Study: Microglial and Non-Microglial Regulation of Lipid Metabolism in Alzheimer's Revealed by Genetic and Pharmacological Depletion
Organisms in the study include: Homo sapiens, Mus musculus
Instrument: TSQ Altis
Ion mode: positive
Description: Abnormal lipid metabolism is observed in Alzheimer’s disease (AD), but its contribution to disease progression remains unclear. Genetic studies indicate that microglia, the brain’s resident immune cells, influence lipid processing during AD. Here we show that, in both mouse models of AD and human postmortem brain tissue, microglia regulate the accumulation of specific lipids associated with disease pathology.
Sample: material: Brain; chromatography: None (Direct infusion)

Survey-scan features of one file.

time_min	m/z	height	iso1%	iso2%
5.80	711.3	5.8e5	-	-
5.80	617.0	5.0e5	-	-
5.80	868.6	3.4e5	-	-
5.82	605.4	5.0e5	-	-
5.82	881.5	3.2e5	-	-
5.85	977.7	3.3e5	-	-
5.85	879.4	3.1e5	-	-
5.86	651.8	3.2e5	-	-
5.89	868.2	3.5e5	-	-
5.89	631.4	3.3e5	-	-
5.90	728.6	3.1e5	-	-
5.91	952.4	3.1e5	-	-
5.93	657.6	5.8e5	-	-
5.93	656.6	3.6e5	-	-
5.93	625.4	3.5e5	-	-
5.93	878.5	3.4e5	-	-
5.93	831.8	3.1e5	-	-
5.94	915.6	4.1e5	-	-
5.94	600.9	3.4e5	-	-
5.95	722.1	4.0e5	-	-
5.95	722.7	3.9e5	-	-
5.95	762.9	3.6e5	-	-
5.97	830.8	3.5e5	-	-
5.97	698.4	3.2e5	-	-
5.98	931.6	3.8e5	-	-
5.98	874.5	3.4e5	-	-
5.99	748.6	3.8e5	-	-
6.01	612.8	4.9e5	-	-
6.01	652.4	3.4e5	-	-
6.01	613.4	3.3e5	-	-
6.01	636.4	3.1e5	-	-
6.02	778.8	4.4e5	-	-
6.02	643.6	4.1e5	66	-
6.02	644.5	3.4e5	-	-
6.03	657.1	3.6e5	-	-
6.03	827.0	3.2e5	-	-
6.05	637.4	3.6e5	-	-
6.05	619.0	3.1e5	-	-
6.06	894.5	3.6e5	-	-
6.07	843.5	4.4e5	-	-
6.07	605.2	3.3e5	-	-
6.09	915.2	3.1e5	-	-
6.10	852.7	3.7e5	-	-
6.11	751.7	3.7e5	-	-
6.11	868.9	3.6e5	-	-
6.11	869.8	3.4e5	-	-
6.11	707.4	3.2e5	-	-
6.11	687.6	3.2e5	-	-
6.11	647.6	3.2e5	-	-
6.13	710.5	4.0e5	-	-
6.13	919.6	3.6e5	73	-
6.13	745.5	3.3e5	-	-
6.14	635.8	3.6e5	-	-
6.14	731.3	3.0e5	-	-
6.15	723.6	6.4e5	-	-
6.17	606.5	3.6e5	-	-
6.17	601.5	3.2e5	-	-
6.18	683.5	8.2e5	-	-
6.18	785.6	3.6e5	-	-
6.18	982.5	3.5e5	-	-
6.18	685.5	3.2e5	-	-
6.19	838.7	5.2e5	-	-
6.19	929.9	5.0e5	-	-
6.19	804.4	4.9e5	-	-
6.19	924.6	4.1e5	-	-
6.19	778.9	3.7e5	-	-
6.19	609.1	3.4e5	-	-
6.21	901.9	3.2e5	-	-
6.22	717.2	3.1e5	-	-
6.23	725.5	6.0e5	-	-
6.23	746.5	3.7e5	-	-
6.25	732.4	4.9e5	-	-
6.25	664.9	3.5e5	66	-
6.26	610.2	4.2e5	-	-
6.26	631.1	3.3e5	-	-
6.27	629.1	3.2e5	-	-
6.29	687.1	3.9e5	-	-
6.30	708.3	4.9e5	-	-
6.30	710.2	3.7e5	-	-
6.30	750.0	3.3e5	-	-
6.30	899.4	3.2e5	-	-
6.30	869.5	3.1e5	-	-
6.31	748.2	4.3e5	-	-
6.34	777.4	7.1e5	-	-
6.35	715.5	4.1e5	71	-
6.35	827.5	3.7e5	-	-
6.35	805.7	3.4e5	-	-
6.35	801.7	3.3e5	-	-
6.37	746.7	4.5e5	-	-
6.37	908.7	3.6e5	-	-
6.37	762.1	3.1e5	-	-
6.38	725.8	3.6e5	-	-
6.39	786.6	1.3e6	-	-
6.39	651.5	4.0e5	-	-
6.39	778.2	3.9e5	-	-
6.39	892.5	3.3e5	-	-
6.41	655.5	4.0e5	-	-
6.41	654.5	3.7e5	-	-
6.41	656.4	3.0e5	-	-
6.42	996.6	4.0e5	-	-
6.42	678.2	3.4e5	-	-
6.43	639.4	3.4e5	-	-
6.43	637.9	3.2e5	-	-
6.45	607.5	3.5e5	-	-
6.45	778.8	3.4e5	-	-
6.46	616.4	3.1e5	-	-
6.47	758.1	3.3e5	-	-
6.49	764.1	4.9e5	-	-
6.49	860.2	3.3e5	79	-
6.50	906.5	4.5e5	-	-
6.50	672.5	3.9e5	-	-
6.50	747.8	3.2e5	-	-
6.50	636.9	3.2e5	-	-
6.50	673.4	3.2e5	-	-
6.51	708.5	3.7e5	-	-
6.51	691.5	3.6e5	-	-
6.51	940.7	3.1e5	-	-
6.51	621.2	3.1e5	-	-
6.53	699.4	4.5e5	-	-
6.53	910.3	3.6e5	63	-
6.54	606.5	3.2e5	-	-
6.54	620.0	3.1e5	-	-
6.55	983.5	4.1e5	61	-
6.55	635.3	3.3e5	-	-
6.55	982.5	3.1e5	-	-
6.57	637.3	4.5e5	-	-
6.57	611.0	3.6e5	-	-
6.58	837.2	3.2e5	-	-
6.58	638.4	3.1e5	-	-
6.61	913.5	4.3e5	-	-
6.62	606.3	3.8e5	-	-
6.62	865.7	3.1e5	-	-
6.63	627.5	4.9e5	-	-
6.63	621.4	3.0e5	-	-
6.65	727.4	5.3e5	51	-
6.65	726.5	3.9e5	-	-
6.66	746.4	4.0e5	-	-
6.66	604.9	3.9e5	-	-
6.67	746.9	4.6e5	-	-
6.67	786.2	4.5e5	-	-
6.67	702.9	3.0e5	-	-
6.70	640.4	4.1e5	-	-
6.70	904.6	3.2e5	-	-
6.73	711.6	3.6e5	-	-
6.75	752.2	3.5e5	-	-
6.75	867.5	3.1e5	-	-
6.77	711.3	9.9e5	-	-
6.78	699.7	3.8e5	-	-
6.78	860.1	3.4e5	-	-
6.78	773.7	3.1e5	-	-
6.79	805.2	5.2e5	-	-
6.79	679.0	5.2e5	-	-
6.79	675.6	4.8e5	-	-
6.79	830.1	3.1e5	-	-
6.81	725.6	4.0e5	-	-
6.83	786.0	3.2e5	-	-
6.85	724.2	6.7e5	-	-
6.86	753.8	4.9e5	-	-
6.86	802.4	4.5e5	-	-
6.87	803.2	4.1e5	-	-
